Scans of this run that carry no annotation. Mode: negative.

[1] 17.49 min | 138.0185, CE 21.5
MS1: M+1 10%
big peaks, 40-100% | 138.0184
small peaks, 0-10% | 58.0619; 65.0622; 108.0204; 109.8962; 111.0073; 114.9235

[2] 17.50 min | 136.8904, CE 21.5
big peaks, 40-100% | 136.8906
mid-size peaks, 10-40% | 93.0331
small peaks, 0-10% | 93.0444; 124.8362

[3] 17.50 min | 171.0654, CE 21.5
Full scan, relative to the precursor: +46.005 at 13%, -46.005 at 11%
big peaks, 40-100% | 127.0752; 171.0658
mid-size peaks, 10-40% | 109.0643; 127.1118
small peaks, 0-10% | 53.0033; 99.0797; 115.9191; 125.0961; 137.1300

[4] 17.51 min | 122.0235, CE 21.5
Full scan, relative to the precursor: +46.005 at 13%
big peaks, 40-100% | 122.0233
mid-size peaks, 10-40% | 94.0283
small peaks, 0-10% | 66.0625; 99.9189

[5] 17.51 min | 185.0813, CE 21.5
big peaks, 40-100% | 140.8988; 141.0910; 156.8938
mid-size peaks, 10-40% | 125.0957; 185.0813
small peaks, 0-10% | 62.0242; 82.9233; 127.8882; 139.8882

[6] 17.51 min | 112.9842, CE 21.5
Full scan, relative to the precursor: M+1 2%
big peaks, 40-100% | 68.9943
mid-size peaks, 10-40% | 112.9843
small peaks, 0-10% | 70.1956

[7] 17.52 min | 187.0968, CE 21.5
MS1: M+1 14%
big peaks, 40-100% | 125.0959; 187.0969
mid-size peaks, 10-40% | 142.8970; 143.8978; 158.8920; 159.8929
small peaks, 0-10% | 81.0852; 99.9246; 112.1278; 116.9273; 126.0996; 143.0699; 146.0238; 169.0861

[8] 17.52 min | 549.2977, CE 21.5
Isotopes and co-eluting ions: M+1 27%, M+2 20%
big peaks, 40-100% | 69.0639
mid-size peaks, 10-40% | 69.0598
small peaks, 0-10% | 95.0930; 125.0759; 252.1335; 303.3552; 313.8570

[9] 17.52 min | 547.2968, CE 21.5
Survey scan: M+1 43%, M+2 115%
big peaks, 40-100% | 112.9843
mid-size peaks, 10-40% | 96.0051; 114.9040; 158.9743; 402.4298; 452.6661; 457.4377

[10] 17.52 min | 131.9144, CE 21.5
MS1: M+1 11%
big peaks, 40-100% | 115.9194
small peaks, 0-10% | 71.0188; 99.9244; 100.9321

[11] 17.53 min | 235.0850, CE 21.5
big peaks, 40-100% | 90.9320; 145.0157; 146.9586; 202.9394
mid-size peaks, 10-40% | 89.9245; 102.9321; 103.9187; 106.9270; 128.9844; 175.0747; 178.0399; 203.9393

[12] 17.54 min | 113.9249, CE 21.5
big peaks, 40-100% | 68.9942; 69.9976; 113.9249
mid-size peaks, 10-40% | 97.9299
small peaks, 0-10% | 59.0485

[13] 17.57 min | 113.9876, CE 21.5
big peaks, 40-100% | 68.9943; 69.9976
mid-size peaks, 10-40% | 97.9298; 113.9877
small peaks, 0-10% | 55.9059; 57.0330; 59.0487

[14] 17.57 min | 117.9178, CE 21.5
big peaks, 40-100% | 99.9244
mid-size peaks, 10-40% | 100.9245; 117.9179
small peaks, 0-10% | 101.9227

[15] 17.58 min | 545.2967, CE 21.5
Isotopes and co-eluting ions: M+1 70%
big peaks, 40-100% | 70.8407
mid-size peaks, 10-40% | 73.0136; 73.3669; 76.8334; 77.7042; 87.1532; 108.7598; 119.4430; 206.2767

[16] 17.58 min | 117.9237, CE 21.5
big peaks, 40-100% | 99.9244; 117.9272
small peaks, 0-10% | 100.9245; 101.9226

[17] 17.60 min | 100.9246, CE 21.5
big peaks, 40-100% | 100.9246
small peaks, 0-10% | 83.9295

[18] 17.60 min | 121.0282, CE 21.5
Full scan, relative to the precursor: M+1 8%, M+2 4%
big peaks, 40-100% | 121.0282
small peaks, 0-10% | 63.0114; 94.0281

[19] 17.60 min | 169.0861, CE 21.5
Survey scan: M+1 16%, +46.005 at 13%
big peaks, 40-100% | 125.0959; 169.0859
mid-size peaks, 10-40% | 71.0487
small peaks, 0-10% | 97.0645; 125.0594

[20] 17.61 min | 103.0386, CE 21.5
big peaks, 40-100% | 57.0331; 103.0385
mid-size peaks, 10-40% | 59.0486; 100.9244
small peaks, 0-10% | 73.0279

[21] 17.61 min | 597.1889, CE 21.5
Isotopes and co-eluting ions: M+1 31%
big peaks, 40-100% | 69.0649; 115.9193; 158.9744
mid-size peaks, 10-40% | 100.9322; 112.9841
small peaks, 0-10% | 68.0387; 155.9747; 177.9420; 268.2622; 328.9303

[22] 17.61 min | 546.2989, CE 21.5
big peaks, 40-100% | 104.9412; 127.8795; 154.8953; 158.9742; 163.1254; 207.8106; 237.7277; 360.2489; 406.4759

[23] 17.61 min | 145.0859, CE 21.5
big peaks, 40-100% | 100.9322; 115.9193
mid-size peaks, 10-40% | 116.9193
small peaks, 0-10% | 83.0487; 99.9242; 101.0595; 101.9323; 116.9273; 145.0856

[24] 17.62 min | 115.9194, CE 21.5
big peaks, 40-100% | 115.9194
mid-size peaks, 10-40% | 99.9243

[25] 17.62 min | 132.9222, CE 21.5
big peaks, 40-100% | 115.9193
mid-size peaks, 10-40% | 132.9221
small peaks, 0-10% | 100.9321; 116.9195

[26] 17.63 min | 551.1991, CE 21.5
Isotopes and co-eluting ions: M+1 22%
big peaks, 40-100% | 112.9842
mid-size peaks, 10-40% | 68.9943
small peaks, 0-10% | 178.9065; 252.8189; 483.8190

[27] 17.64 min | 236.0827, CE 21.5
big peaks, 40-100% | 103.9188; 176.0245; 178.0397
mid-size peaks, 10-40% | 91.9298; 145.9294; 174.0082; 203.9404; 204.9399; 236.0827

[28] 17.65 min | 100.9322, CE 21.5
big peaks, 40-100% | 100.9322
small peaks, 0-10% | 83.9292

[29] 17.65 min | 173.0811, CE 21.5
big peaks, 40-100% | 111.0801; 173.0811
mid-size peaks, 10-40% | 70.9335; 99.9243; 115.9193; 116.9275; 129.8779
small peaks, 0-10% | 52.9614; 59.0123; 70.9281; 70.9294; 100.9321; 129.0909; 155.8862; 156.8940; 168.0129

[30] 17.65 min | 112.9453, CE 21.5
big peaks, 40-100% | 68.9942

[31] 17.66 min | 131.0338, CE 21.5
big peaks, 40-100% | 87.0437; 99.9242; 113.9249
mid-size peaks, 10-40% | 85.0645; 131.0337
small peaks, 0-10% | 89.9557

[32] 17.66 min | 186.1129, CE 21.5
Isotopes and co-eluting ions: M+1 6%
big peaks, 40-100% | 125.0959; 186.1129
mid-size peaks, 10-40% | 142.8972; 158.8921
small peaks, 0-10% | 57.0330; 59.9994; 97.9137; 125.0604; 127.8882; 131.9983; 139.8883; 141.9040; 142.0948; 168.1022

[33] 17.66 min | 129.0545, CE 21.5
big peaks, 40-100% | 84.9837; 85.0280; 99.9243
mid-size peaks, 10-40% | 129.0547

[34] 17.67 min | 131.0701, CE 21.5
big peaks, 40-100% | 87.0437; 99.9242; 113.9249
mid-size peaks, 10-40% | 85.0645; 131.0701
small peaks, 0-10% | 69.0329; 73.9087; 98.9376; 113.0223

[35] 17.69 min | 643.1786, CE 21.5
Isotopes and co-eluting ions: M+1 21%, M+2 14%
big peaks, 40-100% | 115.9193; 158.9745
mid-size peaks, 10-40% | 70.8951; 100.9320
small peaks, 0-10% | 317.2001; 462.5448

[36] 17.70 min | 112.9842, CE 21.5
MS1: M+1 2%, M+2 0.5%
big peaks, 40-100% | 68.9942
small peaks, 0-10% | 69.0613; 112.9842

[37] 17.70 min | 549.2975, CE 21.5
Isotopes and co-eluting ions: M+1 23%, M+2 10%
big peaks, 40-100% | 69.0649
mid-size peaks, 10-40% | 69.0608
small peaks, 0-10% | 89.0704; 136.0234; 257.2147; 351.6623

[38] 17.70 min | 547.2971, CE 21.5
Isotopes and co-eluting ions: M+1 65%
big peaks, 40-100% | 112.9840
mid-size peaks, 10-40% | 53.0049; 79.0352; 217.7613; 256.0758; 279.0676; 293.9261; 349.9622

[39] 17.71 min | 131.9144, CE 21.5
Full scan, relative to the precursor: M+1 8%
big peaks, 40-100% | 115.9193
small peaks, 0-10% | 70.9311; 99.9243; 100.9321

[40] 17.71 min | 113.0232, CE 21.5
big peaks, 40-100% | 68.9942

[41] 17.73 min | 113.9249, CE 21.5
big peaks, 40-100% | 68.9942; 69.9976; 113.9249
mid-size peaks, 10-40% | 97.9299
small peaks, 0-10% | 59.0486

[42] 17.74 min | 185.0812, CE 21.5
big peaks, 40-100% | 140.8988; 141.0910; 156.8938
mid-size peaks, 10-40% | 125.0959; 185.0810
small peaks, 0-10% | 97.0641; 123.0796; 138.8893; 141.9035

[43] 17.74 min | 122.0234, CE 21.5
big peaks, 40-100% | 122.0234
mid-size peaks, 10-40% | 70.8209; 94.0284
small peaks, 0-10% | 65.5732; 69.6655; 89.7821; 91.7945; 112.5839

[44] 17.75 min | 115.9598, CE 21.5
big peaks, 40-100% | 99.9243
small peaks, 0-10% | 115.9631

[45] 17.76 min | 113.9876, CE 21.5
big peaks, 40-100% | 68.9942; 69.9976
mid-size peaks, 10-40% | 97.9296; 113.9877
small peaks, 0-10% | 57.0332; 59.0486

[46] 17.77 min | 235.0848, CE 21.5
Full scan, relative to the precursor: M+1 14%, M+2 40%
big peaks, 40-100% | 90.9321; 145.0159; 146.9589; 202.9394
mid-size peaks, 10-40% | 67.0640; 102.9323; 103.9188; 106.9270; 128.9851; 130.8425; 138.8949; 173.0115; 203.9404

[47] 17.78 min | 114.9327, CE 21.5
big peaks, 40-100% | 99.9243; 114.9327
mid-size peaks, 10-40% | 68.9943; 97.9299
small peaks, 0-10% | 71.0124; 94.9044

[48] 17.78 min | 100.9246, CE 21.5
big peaks, 40-100% | 100.9246
small peaks, 0-10% | 83.9294

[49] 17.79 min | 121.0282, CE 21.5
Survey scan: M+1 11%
big peaks, 40-100% | 121.0282
small peaks, 0-10% | 94.0284; 95.0061; 110.8558

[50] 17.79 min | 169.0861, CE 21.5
big peaks, 40-100% | 125.0958; 169.0861
mid-size peaks, 10-40% | 71.0486
small peaks, 0-10% | 71.0124; 83.0488; 97.0644; 101.0046; 116.9487; 123.0803; 125.0592

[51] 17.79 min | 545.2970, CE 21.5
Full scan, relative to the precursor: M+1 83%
big peaks, 40-100% | 70.0577; 159.9840; 225.8673; 294.7331

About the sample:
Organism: Solanum lycopersicum
Acquired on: Thermo Q Exactive Plus Orbitrap
Study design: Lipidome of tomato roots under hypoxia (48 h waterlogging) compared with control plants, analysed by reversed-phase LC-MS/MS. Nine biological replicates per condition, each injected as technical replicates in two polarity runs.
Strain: Moneymaker
Material: roots
Method: C30 reversed phase, negative mode
Treatment: hypoxia (48 h waterlogging)
Extract: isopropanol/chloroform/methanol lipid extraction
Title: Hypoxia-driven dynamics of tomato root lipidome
